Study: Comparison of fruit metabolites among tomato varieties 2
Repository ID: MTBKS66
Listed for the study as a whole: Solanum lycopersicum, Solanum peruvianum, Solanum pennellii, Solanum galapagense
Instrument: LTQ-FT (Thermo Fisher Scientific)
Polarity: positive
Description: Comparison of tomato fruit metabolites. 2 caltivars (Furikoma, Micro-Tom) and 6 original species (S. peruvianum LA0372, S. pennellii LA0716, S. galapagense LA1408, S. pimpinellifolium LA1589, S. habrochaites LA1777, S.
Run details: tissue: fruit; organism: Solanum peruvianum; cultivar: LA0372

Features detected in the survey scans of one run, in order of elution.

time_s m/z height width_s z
710 1495.750 9.9e3 25 -
710 464.158 8.5e3 45 -
712 380.300 1.5e4 7 -
713 811.380 5.4e3 7 -
713 609.298 5.4e3 7 -
715 1101.658 7.1e3 15 -
717 249.206 3.5e4 10 -
717 241.155 2.0e4 23 -
719 284.099 4.8e4 14 -
719 324.207 1.4e4 19 -
719 470.355 5.9e3 9 -
722 369.129 4.3e4 8 -
722 570.192 3.8e4 5 -
722 223.108 2.8e4 7 -
724 413.059 1.7e4 5 -
724 233.113 9.2e3 9 -
725 205.082 3.9e4 10 -
725 392.130 3.3e4 8 -
725 375.103 3.1e4 8 -
725 319.150 2.2e4 14 -
725 381.035 1.8e4 73 -
725 796.327 1.5e4 8 -
727 903.936 2.3e4 11 2
728 455.151 6.3e4 6 -
728 328.125 5.3e4 6 -
728 526.202 4.8e4 6 -
730 269.101 1.3e4 7 -
734 179.118 4.4e4 10 -
734 284.099 3.4e4 10 -
734 380.300 2.4e4 9 -
734 132.102 1.5e4 7 -
734 1495.756 1.3e4 32 -
734 612.207 1.1e4 82 -
740 142.097 1.3e4 40 -
742 224.186 9.5e3 130 -
742 1123.674 9.4e3 19 -
745 1102.658 5.9e3 12 -
747 609.292 1.6e4 9 -
749 296.116 2.7e4 9 -
752 204.087 8.1e3 16 -
754 391.284 1.2e4 20 -
754 551.853 6.0e3 15 -
754 236.114 5.3e3 20 -
756 266.232 2.7e4 62 -
756 610.273 2.1e4 43 -
756 541.281 1.6e4 18 -
756 190.071 1.2e4 9 -
756 143.118 9.4e3 45 -
759 324.207 1.2e4 74 -
759 179.118 1.1e4 10 -
761 249.206 3.7e4 50 1
761 294.264 2.3e4 18 -
761 267.107 2.1e4 8 -
763 1139.649 7.5e3 22 -
765 179.118 2.0e4 12 -
765 279.159 7.9e3 34 -
765 470.356 7.3e3 24 -
767 198.185 1.5e4 34 -
769 143.118 9.5e3 47 -
771 221.092 2.5e4 6 -
771 812.416 9.7e3 63 -
771 239.212 9.1e3 21 -
773 538.126 3.9e4 11 -
773 376.041 1.5e4 37 -
775 249.206 3.8e4 40 -
775 378.139 8.7e3 26 -
775 236.164 5.5e3 27 -
777 277.092 3.8e4 8 -
777 378.042 4.6e3 41 -
779 414.175 9.8e3 10 -
781 365.108 1.6e4 8 -
781 235.176 3.4e3 25 -
783 142.097 2.0e4 53 -
783 819.412 7.2e3 13 -
784 294.264 2.6e4 25 -
784 818.912 1.8e4 21 -
784 610.293 7.5e3 78 -
784 540.602 7.2e3 20 -
784 380.037 5.4e3 19 -
786 138.091 1.6e4 11 -
786 1140.653 7.1e3 25 -
788 377.041 4.7e4 197 -
788 207.159 1.1e4 27 -
788 250.209 4.6e3 10 -
790 266.232 3.2e4 51 -
790 540.946 2.6e4 111 -
790 195.088 1.6e4 10 -
790 1495.754 7.6e3 9 -
790 1123.674 6.0e3 15 -
796 409.134 2.2e4 7 -
796 235.178 2.0e4 47 -
796 209.128 1.8e4 7 -
798 379.038 4.6e4 135 -
798 369.139 3.4e4 7 -
798 221.092 3.1e4 7 -
798 386.166 1.1e4 5 -
798 279.159 6.0e3 20 -
799 381.035 1.6e4 99 -
799 382.029 9.8e3 68 -
801 195.088 1.8e4 11 -
